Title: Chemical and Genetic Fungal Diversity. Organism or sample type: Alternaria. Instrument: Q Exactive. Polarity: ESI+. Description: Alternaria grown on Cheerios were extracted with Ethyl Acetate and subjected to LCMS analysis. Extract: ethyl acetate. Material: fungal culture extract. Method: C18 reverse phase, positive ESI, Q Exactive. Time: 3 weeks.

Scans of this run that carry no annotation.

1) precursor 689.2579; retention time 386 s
493.1567 8 / 492.1539 56 / 461.1344 10 / 460.1280 16 / 449.1304 12 / 448.1275 82 / 436.0912 15 / 431.0871 4 / 406.0805 10 / 405.0720 13 / 404.0650 23 / 393.0681 11 / 392.0651 100 / 374.0541 4 / 350.0178 8 / 348.0025 14 / 345.0157 7 / 336.0028 16

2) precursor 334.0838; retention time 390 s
334.0835 43 / 312.0695 2 / 311.0678 25 / 294.0602 9 / 293.0573 100 / 289.0545 6 / 288.0519 71 / 271.0441 5 / 270.0415 62 / 257.0801 10 / 252.0304 7 / 205.1196 2 / 181.9892 2 / 176.9839 6 / 158.9735 9 / 109.1007 3 / 95.0852 3 / 81.0697 4

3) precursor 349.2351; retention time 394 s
331.2254 80 / 313.2152 62 / 295.2045 30 / 267.1728 44 / 221.1161 58 / 203.1788 54 / 191.1788 36 / 141.0542 62 / 135.1165 35 / 123.0437 55 / 121.1008 38 / 109.1009 100 / 107.0852 37 / 95.0853 59 / 95.0489 39 / 81.0697 65 / 69.0698 32 / 60.0445 26

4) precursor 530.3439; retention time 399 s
530.3456 36 / 512.1332 9 / 374.1688 3 / 365.1407 3 / 334.2425 9 / 333.2389 83 / 333.1479 10 / 332.1422 6 / 313.2968 2 / 288.0532 2 / 273.0623 6 / 272.0545 7 / 244.0587 3 / 221.0967 4 / 220.0938 100 / 201.1675 13 / 200.1640 20 / 81.0696 2

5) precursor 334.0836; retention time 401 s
334.0838 44 / 311.0680 24 / 294.0603 11 / 293.0574 100 / 289.0545 7 / 288.0521 78 / 271.0442 5 / 270.0416 68 / 257.0802 11 / 252.0301 7 / 224.0362 3 / 176.9839 5 / 173.1324 3 / 158.9734 10 / 133.1007 3 / 95.0853 3 / 81.0698 5 / 69.0697 3

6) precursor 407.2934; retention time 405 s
407.2908 100 / 389.2843 26 / 375.3028 21 / 249.1631 22 / 210.1125 23 / 197.1320 30 / 173.0958 20 / 157.1008 77 / 154.0495 33 / 121.1010 19 / 109.1009 25 / 107.0853 39 / 95.0853 32 / 83.0853 57 / 81.0697 49 / 71.0855 20 / 71.0490 42 / 69.0698 51

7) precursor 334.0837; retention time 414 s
334.0838 45 / 311.0679 24 / 294.0603 9 / 293.0574 100 / 289.0550 6 / 288.0521 73 / 271.0440 6 / 270.0416 68 / 257.0800 11 / 252.0301 8 / 176.9839 6 / 158.9736 10 / 110.1040 4 / 109.1009 6 / 95.0853 4 / 95.0490 3 / 81.0697 5 / 69.0698 4

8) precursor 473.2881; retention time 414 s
251.0905 100 / 229.1946 28 / 213.1270 24 / 161.1319 25 / 147.1164 39 / 133.1008 27 / 123.1165 25 / 121.1008 34 / 119.0851 27 / 109.1011 25 / 107.0853 35 / 95.0853 41 / 95.0488 26 / 93.0696 26 / 83.0852 40 / 81.0697 35 / 69.0698 55 / 57.0700 24

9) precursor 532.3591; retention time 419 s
532.3595 35 / 353.1987 3 / 336.2577 8 / 335.2544 78 / 335.1887 2 / 221.0972 6 / 220.0937 100 / 195.0023 3

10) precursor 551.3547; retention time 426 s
551.3541 100 / 465.2438 2 / 425.2128 1 / 287.1464 1 / 199.0934 2 / 185.1724 1 / 185.0765 3 / 184.1690 10 / 184.0728 32 / 171.0621 2 / 155.0674 1 / 135.0801 1 / 127.1113 1 / 127.0363 1 / 124.9996 1 / 111.0414 1 / 86.0962 3 / 57.0700 1

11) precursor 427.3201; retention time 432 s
427.3240 55 / 409.3127 19 / 391.2997 11 / 324.3249 11 / 267.1736 17 / 191.1064 13 / 173.0956 10 / 147.1164 13 / 133.1008 18 / 123.1165 18 / 121.1009 11 / 109.1009 11 / 107.0853 16 / 95.0853 18 / 83.0853 16 / 81.0697 14 / 71.0490 100 / 69.0698 39

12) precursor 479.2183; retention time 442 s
456.2046 7 / 439.2809 6 / 437.3033 4 / 436.1974 8 / 435.1938 47 / 430.1887 10 / 421.2697 12 / 413.1811 14 / 412.1780 100 / 395.1704 4 / 394.1669 33 / 353.2072 17 / 123.1164 2 / 109.1008 4 / 95.0853 4 / 85.0645 3 / 81.0696 3 / 69.0698 3

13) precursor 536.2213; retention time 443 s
496.3094 3 / 496.1975 6 / 495.3065 32 / 495.1927 27 / 477.3005 4 / 473.0829 2 / 472.1761 7 / 455.1692 15 / 454.1661 100 / 452.1577 3 / 451.1671 7 / 411.1423 10 / 410.1397 65 / 409.1355 5 / 408.1243 29 / 394.1076 2 / 392.1301 2 / 325.2720 2

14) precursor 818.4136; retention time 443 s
622.3125 4 / 621.3085 15 / 578.2861 2 / 577.2827 8 / 420.1781 13 / 419.1740 100 / 363.1110 4 / 362.1033 7 / 201.1633 2

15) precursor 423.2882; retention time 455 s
423.2838 100 / 405.2768 15 / 395.2937 36 / 353.2087 10 / 231.1370 26 / 217.1218 16 / 193.1581 9 / 189.0904 17 / 175.1475 14 / 165.0904 19 / 123.1163 12 / 121.1008 12 / 109.1009 10 / 107.0851 17 / 95.0852 18 / 83.0852 17 / 81.0697 16 / 69.0697 21

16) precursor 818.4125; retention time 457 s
622.3120 3 / 621.3083 14 / 577.2830 8 / 420.1780 12 / 419.1740 100

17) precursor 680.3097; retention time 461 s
680.3066 39 / 637.2905 26 / 610.2620 20 / 609.2592 87 / 483.2041 9 / 466.1330 11 / 465.1302 100 / 448.1263 10 / 447.1161 8 / 442.2024 10 / 440.1880 12 / 438.1429 25 / 421.1401 15 / 412.1552 34 / 364.0706 13 / 336.0750 9 / 288.0518 9 / 270.0414 9

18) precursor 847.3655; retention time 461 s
650.2614 5 / 606.2355 9 / 477.1272 4 / 476.1219 20 / 449.1311 14 / 448.1272 79 / 443.0857 4 / 432.0958 13 / 406.0806 3 / 393.0673 11 / 392.0647 100 / 374.0545 4 / 350.0547 4 / 345.0154 6 / 336.0024 16 / 201.1632 9 / 184.0729 5 / 175.1476 5

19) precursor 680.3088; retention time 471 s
680.3023 32 / 637.2910 23 / 610.2627 15 / 609.2593 77 / 483.2044 9 / 466.1327 12 / 465.1302 100 / 448.1265 11 / 442.2028 9 / 440.1880 11 / 438.1426 25 / 421.1400 14 / 412.1554 34 / 364.0707 14 / 336.0758 12 / 288.0517 9 / 270.0416 10 / 147.1164 8

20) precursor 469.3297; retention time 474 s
469.3348 100 / 409.3088 79 / 391.2987 27 / 285.1838 42 / 267.1736 19 / 257.2255 21 / 201.1267 39 / 187.1476 27 / 177.1632 19 / 173.0955 19 / 121.1008 20 / 109.1009 20 / 107.0852 39 / 95.0852 29 / 93.0696 21 / 83.0853 27 / 81.0697 34 / 69.0697 62

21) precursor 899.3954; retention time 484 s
681.3127 16 / 680.3086 76 / 662.2980 7 / 637.2910 28 / 610.2632 20 / 609.2594 100 / 483.2054 8 / 466.1336 13 / 465.1306 91 / 458.1624 8 / 448.1284 8 / 447.1171 8 / 442.2032 9 / 440.1877 13 / 438.1430 21 / 421.1404 11 / 412.1554 37 / 364.0701 12

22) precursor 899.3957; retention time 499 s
899.3851 14 / 681.3118 18 / 680.3085 77 / 638.2946 8 / 637.2914 33 / 610.2631 22 / 609.2594 100 / 466.1330 14 / 465.1303 98 / 448.1261 8 / 447.1157 7 / 442.2028 11 / 440.1878 14 / 438.1432 24 / 421.1408 13 / 412.1555 38 / 364.0709 11 / 336.0753 8

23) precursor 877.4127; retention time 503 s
681.3111 28 / 680.3086 97 / 662.2988 39 / 637.2904 24 / 610.2628 20 / 609.2593 81 / 607.2442 21 / 483.2055 29 / 466.1332 16 / 465.1304 100 / 448.1272 75 / 438.1431 73 / 421.1406 14 / 412.1555 29 / 392.1385 15 / 392.0650 65 / 364.0703 30 / 336.0756 19

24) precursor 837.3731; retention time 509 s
819.3633 4 / 762.3415 5 / 744.3314 5 / 718.3528 5 / 717.3407 6 / 716.3371 16 / 637.2096 5 / 518.3251 7 / 446.0717 15 / 445.0685 100 / 443.2929 6 / 428.0615 5 / 427.0580 31 / 370.0367 7 / 319.1684 5 / 282.0752 12 / 270.0754 13 / 69.0698 12

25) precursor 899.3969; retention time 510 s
899.3856 13 / 681.3122 19 / 680.3086 77 / 637.2913 27 / 610.2631 19 / 609.2595 100 / 483.2044 8 / 466.1336 11 / 465.1305 94 / 448.1277 8 / 442.2028 11 / 440.1879 12 / 438.1432 20 / 421.1404 13 / 412.1554 36 / 364.0703 10 / 184.0729 7 / 147.1164 7

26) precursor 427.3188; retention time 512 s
427.3228 54 / 409.3095 13 / 381.3146 16 / 285.1842 10 / 195.0647 10 / 191.1063 9 / 161.1319 10 / 161.0957 8 / 133.1008 10 / 125.1322 11 / 109.1009 11 / 107.0852 11 / 97.0646 10 / 95.0853 16 / 83.0853 32 / 81.0697 15 / 69.0698 100 / 57.0700 18

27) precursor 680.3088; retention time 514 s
680.3077 36 / 637.2914 26 / 610.2629 20 / 609.2597 86 / 483.2051 10 / 466.1335 13 / 465.1305 100 / 448.1268 9 / 447.1177 11 / 442.2032 10 / 440.1878 12 / 438.1433 24 / 421.1410 13 / 412.1556 39 / 364.0706 14 / 336.0755 9 / 288.0522 10 / 270.0416 9

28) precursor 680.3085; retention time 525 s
680.3074 36 / 637.2913 26 / 610.2626 18 / 609.2596 85 / 466.1335 12 / 465.1303 100 / 448.1270 9 / 447.1172 10 / 442.2022 11 / 440.1877 11 / 438.1432 21 / 421.1402 15 / 412.1556 37 / 364.0705 13 / 336.0751 9 / 288.0518 9 / 270.0414 11 / 147.1165 9

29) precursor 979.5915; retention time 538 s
979.5913 100 / 818.5438 2 / 817.5392 6 / 700.3555 9 / 699.3523 49 / 538.3049 6 / 537.3015 41 / 421.1297 3 / 365.1037 6 / 347.0933 3 / 306.2778 2 / 259.0780 2 / 203.0519 2 / 185.0414 1

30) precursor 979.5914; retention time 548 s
979.5917 100 / 818.5423 1 / 817.5394 6 / 700.3558 9 / 699.3525 48 / 685.3735 1 / 575.5012 1 / 538.3051 5 / 537.3018 36 / 421.1300 1 / 365.1033 1 / 347.0934 2 / 339.2881 2 / 306.2782 4 / 184.0728 2 / 95.0853 1 / 81.0696 1
